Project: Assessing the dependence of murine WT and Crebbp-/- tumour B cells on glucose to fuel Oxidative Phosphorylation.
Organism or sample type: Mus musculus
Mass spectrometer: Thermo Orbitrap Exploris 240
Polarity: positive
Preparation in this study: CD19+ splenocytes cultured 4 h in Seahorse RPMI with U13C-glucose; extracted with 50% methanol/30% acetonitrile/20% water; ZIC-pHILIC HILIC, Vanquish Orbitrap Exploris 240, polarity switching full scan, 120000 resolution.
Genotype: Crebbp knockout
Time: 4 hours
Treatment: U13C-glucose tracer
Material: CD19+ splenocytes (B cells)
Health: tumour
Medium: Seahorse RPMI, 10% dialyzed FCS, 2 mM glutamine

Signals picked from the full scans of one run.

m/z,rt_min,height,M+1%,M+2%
579.688,6.91,6.3e4,-,-
149.023,6.91,5.3e4,-,-
257.150,6.93,4.1e5,-,-
385.129,6.93,1.3e5,-,-
505.120,6.94,9.2e4,-,-
634.271,6.94,6.1e4,-,-
658.249,6.94,5.3e4,-,-
175.123,6.96,5.7e5,-,-
212.089,6.96,5.4e5,-,-
147.092,6.96,4.3e5,-,-
212.076,6.96,1.0e5,-,-
385.197,6.96,8.1e4,-,-
227.164,6.96,7.0e4,-,-
390.146,6.96,6.0e4,-,-
180.087,6.96,5.7e4,-,-
123.100,6.96,5.3e4,-,-
601.234,6.96,5.1e4,-,-
302.139,6.96,5.0e4,-,-
186.124,6.97,5.1e5,-,-
596.217,6.97,1.2e5,-,-
227.200,6.97,6.2e4,-,-
426.182,6.99,5.3e4,-,-
202.107,6.99,5.1e4,-,-
98.071,7.00,1.8e5,-,-
291.069,7.00,1.3e5,-,-
336.181,7.00,8.0e4,-,-
400.244,7.02,8.7e5,-,-
239.139,7.02,7.6e5,-,-
162.112,7.02,7.6e5,-,-
186.124,7.02,7.1e5,-,-
160.133,7.02,6.4e5,-,-
88.076,7.02,3.5e5,-,-
222.113,7.02,3.4e5,-,-
365.207,7.02,3.2e5,-,-
503.124,7.02,2.6e5,-,-
100.112,7.02,2.4e5,-,-
231.134,7.02,2.0e5,-,-
122.081,7.02,1.4e5,-,-
152.047,7.02,1.3e5,-,-
214.127,7.02,7.0e4,-,-
368.600,7.02,6.3e4,-,-
758.222,7.02,6.1e4,-,-
388.342,7.02,5.5e4,-,-
421.201,7.02,5.5e4,-,-
686.201,7.02,5.3e4,-,-
236.128,7.02,5.1e4,-,-
256.059,7.04,6.6e4,-,-
227.139,7.04,6.1e4,-,-
406.222,7.04,5.3e4,-,-
551.708,7.04,5.0e4,-,-
161.107,7.05,1.0e6,-,-
486.281,7.05,1.8e5,-,-
210.112,7.05,1.1e5,-,-
168.077,7.05,8.9e4,-,-
157.097,7.05,7.5e4,-,-
617.220,7.05,7.2e4,-,-
186.222,7.05,5.2e4,-,-
442.157,7.07,8.7e4,-,-
212.110,7.07,8.5e4,-,-
406.132,7.07,7.8e4,-,-
434.039,7.07,7.8e4,-,-
271.227,7.07,6.3e4,-,-
166.975,7.07,5.4e4,-,-
467.147,7.07,5.3e4,-,-
445.667,7.08,1.2e5,-,-
148.124,7.08,9.3e4,-,-
275.091,7.08,9.2e4,-,-
342.202,7.08,6.0e4,-,-
434.167,7.08,5.7e4,-,-
248.113,7.08,5.6e4,-,-
370.234,7.10,9.1e4,-,-
317.154,7.10,7.7e4,-,-
551.211,7.10,7.0e4,-,-
461.130,7.10,6.6e4,-,-
579.278,7.10,6.5e4,-,-
290.035,7.10,6.5e4,-,-
645.127,7.10,5.9e4,-,-
234.084,7.10,5.5e4,-,-
425.179,7.11,2.5e5,-,-
482.189,7.11,7.7e4,-,-
235.077,7.11,6.4e4,-,-
128.082,7.13,1.4e5,-,-
578.274,7.14,1.9e5,-,-
474.162,7.14,7.8e4,-,-
405.173,7.14,7.5e4,-,-
172.097,7.14,6.2e4,-,-
216.095,7.14,5.1e4,-,-
212.089,7.16,7.6e5,-,-
447.161,7.16,2.9e5,-,-
461.139,7.16,2.1e5,-,-
263.074,7.16,7.4e4,-,-
427.154,7.16,7.1e4,-,-
425.363,7.16,5.8e4,-,-
656.253,7.17,3.8e5,32,-
164.029,7.17,1.0e5,-,-
402.144,7.17,9.2e4,-,-
360.181,7.17,6.0e4,-,-
369.101,7.17,5.9e4,-,-
419.316,7.17,5.5e4,-,-
340.619,7.17,5.5e4,-,-
406.189,7.17,5.0e4,-,-
74.060,7.19,5.8e5,-,-
375.117,7.19,1.6e5,-,-
87.044,7.19,1.5e5,-,-
241.130,7.19,1.1e5,-,-
602.112,7.19,8.0e4,-,-
416.028,7.19,7.7e4,-,-
425.188,7.19,7.1e4,-,-
300.645,7.19,6.2e4,-,-
421.174,7.19,5.7e4,-,-
189.123,7.19,5.7e4,-,-
84.045,7.19,5.6e4,-,-
382.201,7.21,4.4e5,-,-
331.153,7.21,2.2e5,-,-
550.709,7.21,1.4e5,-,-
271.101,7.21,1.1e5,-,-
216.066,7.21,1.1e5,-,-
502.276,7.21,1.0e5,-,-
315.301,7.21,8.6e4,-,-
406.203,7.21,8.5e4,-,-
290.072,7.21,7.8e4,-,-
420.161,7.21,6.4e4,-,-
616.288,7.21,6.4e4,-,-
564.210,7.21,5.3e4,-,-
290.598,7.21,5.1e4,-,-
102.055,7.22,8.9e5,6,-
339.621,7.22,4.3e5,33,-
193.095,7.22,1.4e5,-,-
336.612,7.22,1.1e5,-,-
244.118,7.22,7.5e4,-,-
125.071,7.22,5.3e4,-,-
105.074,7.24,3.2e5,11,-
132.066,7.24,1.7e5,-,-
212.052,7.24,1.2e5,-,-
234.069,7.24,9.1e4,-,-
235.077,7.24,7.5e4,-,-
547.700,7.24,7.1e4,-,-
289.140,7.24,6.1e4,-,-
299.258,7.24,5.4e4,-,-
184.156,7.24,5.1e4,-,-
118.086,7.25,7.6e5,-,-
276.192,7.25,2.8e5,13,-
178.123,7.25,2.1e5,-,-
316.162,7.25,1.4e5,-,-
487.280,7.25,9.2e4,-,-
209.073,7.25,7.1e4,-,-
328.624,7.25,7.0e4,-,-
97.040,7.25,5.7e4,-,-
190.107,7.27,4.3e5,-,-
191.103,7.27,1.5e5,-,-
212.114,7.27,1.0e5,-,-
234.085,7.27,7.4e4,-,-
405.200,7.28,3.8e5,-,-
324.110,7.28,8.2e4,-,-
252.049,7.28,7.7e4,-,-
236.081,7.28,7.2e4,-,-
198.112,7.28,5.2e4,-,-
317.171,7.28,5.2e4,-,-
161.107,7.30,1.0e6,-,-
212.110,7.30,1.1e5,-,-
383.205,7.30,7.1e4,-,-
436.126,7.30,6.7e4,-,-
243.149,7.30,5.8e4,-,-
371.316,7.31,1.5e5,-,-
381.074,7.31,1.1e5,-,-
402.128,7.31,1.1e5,-,-
579.112,7.31,1.0e5,-,-
194.102,7.31,7.3e4,-,-
283.227,7.31,5.3e4,-,-
212.063,7.31,5.2e4,-,-
570.180,7.33,4.7e5,18,10
524.134,7.33,1.1e5,-,-
574.095,7.33,1.0e5,-,-
176.092,7.33,8.7e4,-,-
182.084,7.33,8.3e4,-,-
464.635,7.33,7.7e4,-,-
229.199,7.33,7.1e4,-,-
332.149,7.33,6.6e4,-,-
316.285,7.33,5.9e4,-,-
154.086,7.33,5.1e4,-,-
350.052,7.33,5.1e4,-,-
169.986,7.35,2.0e5,-,-
359.092,7.35,1.6e5,-,-
485.109,7.35,7.8e4,-,-
695.196,7.35,7.4e4,-,-
506.088,7.35,7.3e4,-,-
500.072,7.35,6.4e4,-,-
151.131,7.35,6.0e4,-,-
314.269,7.35,5.1e4,-,-
174.087,7.36,2.4e5,-,-
609.122,7.36,2.3e5,-,-
810.134,7.36,8.5e4,-,-
295.001,7.36,5.7e4,-,-
398.033,7.38,6.2e5,-,-
462.125,7.38,2.4e5,-,-
349.118,7.38,1.4e5,-,-
671.628,7.38,1.1e5,-,-
860.152,7.38,1.0e5,-,-
290.123,7.38,1.0e5,-,-
430.073,7.38,1.0e5,-,-
